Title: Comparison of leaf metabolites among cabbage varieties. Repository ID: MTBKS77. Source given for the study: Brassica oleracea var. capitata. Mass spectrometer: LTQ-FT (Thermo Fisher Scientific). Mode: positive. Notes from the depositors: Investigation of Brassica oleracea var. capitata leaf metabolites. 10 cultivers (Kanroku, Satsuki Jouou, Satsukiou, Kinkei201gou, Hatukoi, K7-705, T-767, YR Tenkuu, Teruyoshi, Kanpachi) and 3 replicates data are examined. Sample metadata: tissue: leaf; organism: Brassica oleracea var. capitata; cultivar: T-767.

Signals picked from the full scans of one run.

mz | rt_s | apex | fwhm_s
609.235 | 2367 | 8.4e3 | 19
612.289 | 2369 | 1.3e4 | 40
811.439 | 2369 | 9.5e3 | 27
1124.752 | 2369 | 9.2e3 | 19
478.278 | 2371 | 1.7e4 | 9
451.282 | 2373 | 7.5e3 | 12
253.086 | 2375 | 2.5e4 | 11
309.997 | 2377 | 1.7e4 | 11
223.576 | 2377 | 1.4e4 | 29
345.282 | 2377 | 1.3e4 | 72
610.210 | 2377 | 7.3e3 | 17
343.266 | 2379 | 1.2e4 | 13
726.390 | 2379 | 7.8e3 | 15
359.261 | 2380 | 9.5e3 | 62
235.165 | 2380 | 7.3e3 | 24
311.994 | 2382 | 8.6e3 | 12
540.622 | 2382 | 7.7e3 | 10
672.415 | 2384 | 1.9e4 | 12
327.271 | 2384 | 1.4e4 | 61
341.250 | 2384 | 1.1e4 | 36
235.173 | 2384 | 8.9e3 | 10
379.043 | 2384 | 7.5e3 | 10
381.035 | 2386 | 3.3e4 | 25
308.000 | 2386 | 2.5e4 | 29
235.185 | 2386 | 9.8e3 | 29
249.206 | 2388 | 2.2e4 | 21
1123.748 | 2388 | 7.5e3 | 16
561.819 | 2388 | 6.7e3 | 12
382.029 | 2392 | 2.6e4 | 32
338.341 | 2392 | 1.8e4 | 13
611.263 | 2392 | 8.0e3 | 55
253.086 | 2394 | 2.8e4 | 20
1125.606 | 2394 | 8.1e3 | 45
520.355 | 2394 | 6.8e3 | 11
389.111 | 2396 | 1.6e4 | 84
612.288 | 2396 | 1.4e4 | 34
610.210 | 2396 | 1.2e4 | 63
338.341 | 2398 | 1.8e4 | 11
1495.773 | 2398 | 1.7e4 | 87
343.266 | 2398 | 1.1e4 | 32
1118.786 | 2398 | 9.0e3 | 15
551.351 | 2399 | 3.2e4 | 30
378.049 | 2399 | 6.1e3 | 16
381.035 | 2401 | 3.6e4 | 30
308.000 | 2401 | 2.8e4 | 16
376.021 | 2401 | 7.8e3 | 65
382.029 | 2405 | 2.7e4 | 45
249.206 | 2405 | 1.8e4 | 14
540.604 | 2405 | 1.4e4 | 45
1123.750 | 2405 | 7.6e3 | 13
382.020 | 2405 | 6.3e3 | 22
551.853 | 2407 | 2.3e4 | 85
253.086 | 2407 | 2.1e4 | 10
143.118 | 2407 | 1.3e4 | 30
811.879 | 2407 | 7.2e3 | 26
609.318 | 2407 | 6.9e3 | 22
223.580 | 2407 | 6.9e3 | 19
223.578 | 2409 | 1.3e4 | 30
266.228 | 2409 | 5.0e3 | 36
811.919 | 2410 | 3.5e4 | 49
315.092 | 2410 | 1.1e4 | 26
609.236 | 2410 | 8.8e3 | 58
540.621 | 2410 | 8.8e3 | 10
309.997 | 2412 | 2.0e4 | 36
376.305 | 2412 | 1.6e4 | 14
345.282 | 2412 | 1.4e4 | 72
1118.764 | 2412 | 1.1e4 | 19
249.206 | 2414 | 2.1e4 | 19
541.615 | 2414 | 1.6e4 | 28
811.401 | 2416 | 3.2e4 | 97
198.185 | 2416 | 9.2e3 | 34
327.271 | 2418 | 1.2e4 | 34
1102.621 | 2418 | 1.1e4 | 61
1125.604 | 2418 | 6.1e3 | 28
235.173 | 2420 | 1.1e4 | 45
1119.768 | 2420 | 6.6e3 | 19
463.130 | 2422 | 2.0e4 | 35
376.287 | 2422 | 1.3e4 | 65
612.208 | 2422 | 1.2e4 | 53
579.270 | 2422 | 5.8e3 | 10
253.086 | 2424 | 2.2e4 | 21
610.273 | 2424 | 1.7e4 | 27
818.370 | 2424 | 5.4e3 | 14
338.341 | 2426 | 3.1e4 | 19
308.000 | 2426 | 2.0e4 | 9
812.419 | 2426 | 1.1e4 | 75
327.271 | 2428 | 1.7e4 | 31
389.111 | 2428 | 1.5e4 | 30
790.202 | 2431 | 1.4e4 | 14
846.396 | 2431 | 1.3e4 | 10
415.221 | 2431 | 1.1e4 | 9
792.223 | 2431 | 1.0e4 | 14
532.299 | 2431 | 7.5e3 | 12
649.384 | 2433 | 3.4e4 | 12
446.253 | 2433 | 3.1e4 | 16
867.372 | 2433 | 2.5e4 | 7
299.149 | 2433 | 2.2e4 | 9
437.193 | 2433 | 1.9e4 | 12
460.269 | 2433 | 1.8e4 | 10
1101.736 | 2433 | 1.2e4 | 16
540.604 | 2433 | 1.1e4 | 12
792.198 | 2433 | 9.9e3 | 10
377.047 | 2433 | 8.2e3 | 20
376.305 | 2435 | 2.6e4 | 24
1017.515 | 2435 | 2.2e4 | 12
790.226 | 2435 | 1.5e4 | 14
315.093 | 2435 | 1.4e4 | 32
1124.722 | 2435 | 1.2e4 | 61
540.622 | 2435 | 9.1e3 | 69
143.118 | 2435 | 9.0e3 | 9
1102.772 | 2435 | 8.1e3 | 18
253.086 | 2437 | 2.6e4 | 9
379.046 | 2437 | 8.7e3 | 24
811.878 | 2437 | 7.0e3 | 43
811.901 | 2438 | 1.6e4 | 50
143.117 | 2438 | 9.4e3 | 11
235.173 | 2438 | 8.5e3 | 104
610.273 | 2440 | 2.3e4 | 19
818.412 | 2442 | 1.9e4 | 11
249.206 | 2442 | 1.8e4 | 25
380.039 | 2444 | 1.8e4 | 20
812.410 | 2444 | 9.6e3 | 15
579.269 | 2446 | 8.2e3 | 12
253.086 | 2448 | 1.6e4 | 14
391.284 | 2448 | 9.0e3 | 38
1139.572 | 2448 | 7.6e3 | 17
339.344 | 2450 | 1.5e4 | 23
223.576 | 2450 | 1.4e4 | 23
540.603 | 2450 | 1.3e4 | 10
1124.752 | 2450 | 1.1e4 | 73
812.420 | 2450 | 1.1e4 | 17
810.955 | 2450 | 9.4e3 | 73
223.573 | 2450 | 7.4e3 | 12
539.627 | 2452 | 1.2e4 | 17
236.177 | 2454 | 8.1e3 | 33
343.266 | 2456 | 1.2e4 | 64
382.037 | 2456 | 8.6e3 | 15
1125.604 | 2456 | 8.5e3 | 13
611.264 | 2456 | 7.0e3 | 52
726.390 | 2457 | 1.1e4 | 60
609.235 | 2457 | 6.5e3 | 21
539.619 | 2459 | 1.3e4 | 19
469.339 | 2459 | 8.6e3 | 15
1120.654 | 2461 | 8.4e3 | 17
309.997 | 2463 | 2.5e4 | 58
253.086 | 2463 | 2.2e4 | 15
540.939 | 2467 | 1.6e4 | 13
611.302 | 2467 | 6.0e3 | 19
307.994 | 2469 | 7.7e3 | 21
376.021 | 2469 | 6.3e3 | 32
541.280 | 2471 | 3.0e4 | 30
811.904 | 2471 | 1.9e4 | 21
537.148 | 2473 | 9.5e3 | 13
377.046 | 2473 | 7.7e3 | 11
539.628 | 2475 | 1.5e4 | 9
1101.767 | 2475 | 7.4e3 | 45
470.357 | 2477 | 2.7e4 | 82
382.029 | 2477 | 2.2e4 | 13
253.086 | 2477 | 1.7e4 | 13
454.287 | 2478 | 2.6e4 | 13
454.279 | 2478 | 2.3e4 | 14
726.345 | 2478 | 1.5e4 | 33
454.304 | 2478 | 1.2e4 | 11
345.281 | 2480 | 1.2e4 | 16
609.236 | 2480 | 8.4e3 | 53
266.232 | 2482 | 3.4e4 | 41
726.376 | 2482 | 1.9e4 | 45
455.282 | 2482 | 1.3e4 | 7
469.347 | 2482 | 1.0e4 | 18
469.339 | 2482 | 7.0e3 | 35
540.604 | 2484 | 1.4e4 | 27
339.344 | 2485 | 2.6e4 | 7
381.035 | 2491 | 3.6e4 | 54
742.437 | 2491 | 1.4e4 | 18
707.400 | 2491 | 1.3e4 | 13
1120.645 | 2491 | 7.3e3 | 18
551.351 | 2493 | 2.8e4 | 16
463.130 | 2493 | 1.8e4 | 56
545.943 | 2493 | 1.5e4 | 20
198.185 | 2493 | 1.0e4 | 36
382.029 | 2496 | 2.8e4 | 16
308.000 | 2496 | 2.3e4 | 34
1118.763 | 2496 | 7.7e3 | 20
512.272 | 2498 | 6.7e3 | 7
309.997 | 2500 | 2.9e4 | 30
610.305 | 2500 | 1.3e4 | 57
377.046 | 2500 | 8.3e3 | 16
381.025 | 2500 | 4.8e3 | 22
541.280 | 2502 | 2.8e4 | 18
981.473 | 2502 | 6.3e3 | 14
493.116 | 2504 | 1.2e4 | 86
235.186 | 2504 | 9.4e3 | 17
266.233 | 2506 | 2.9e4 | 14
327.271 | 2506 | 2.1e4 | 41
810.452 | 2506 | 1.1e4 | 38
610.211 | 2506 | 9.5e3 | 18
339.345 | 2507 | 2.5e4 | 22
382.029 | 2507 | 2.4e4 | 11
726.345 | 2507 | 1.5e4 | 42
1104.705 | 2507 | 1.1e4 | 49
